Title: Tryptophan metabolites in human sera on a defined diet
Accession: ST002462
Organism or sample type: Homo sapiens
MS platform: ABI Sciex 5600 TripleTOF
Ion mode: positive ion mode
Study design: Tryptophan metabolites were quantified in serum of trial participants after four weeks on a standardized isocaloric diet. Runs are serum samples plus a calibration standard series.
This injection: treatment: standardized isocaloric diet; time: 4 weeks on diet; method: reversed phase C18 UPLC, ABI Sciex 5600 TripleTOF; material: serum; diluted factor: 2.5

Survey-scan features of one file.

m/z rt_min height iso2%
165.070 3.76 2.8e2 -
210.131 3.76 2.5e2 -
355.149 3.76 2.3e2 -
132.113 3.76 1.8e2 -
170.114 3.76 1.5e2 -
155.016 3.76 1.2e2 -
118.947 3.76 9.1e1 -
98.068 3.76 8.7e1 -
102.062 3.76 6.3e1 -
103.964 3.76 5.9e1 -
131.129 3.76 5.0e1 -
192.122 3.76 4.6e1 -
187.978 3.76 3.5e1 -
89.066 3.76 3.1e1 -
99.052 3.80 1.4e2 -
95.056 3.80 6.7e1 -
199.118 3.84 4.9e2 -
335.163 3.84 2.1e2 -
185.109 3.84 1.7e2 -
196.117 3.84 1.3e2 -
143.120 3.84 9.6e1 -
156.082 3.84 8.9e1 -
86.102 3.84 8.3e1 -
197.140 3.84 7.9e1 -
137.106 3.84 6.2e1 -
135.056 3.84 5.5e1 -
134.084 3.84 5.1e1 -
177.108 3.87 5.9e2 -
239.113 3.87 5.8e2 -
181.104 3.87 4.6e2 -
163.091 3.87 2.7e2 -
135.091 3.87 2.0e2 -
153.104 3.87 2.0e2 -
123.065 3.87 1.8e2 -
200.117 3.87 1.5e2 -
183.119 3.87 1.4e2 -
111.052 3.87 1.1e2 -
53.847 3.87 7.8e1 -
351.340 3.87 6.9e1 -
268.994 3.87 6.4e1 -
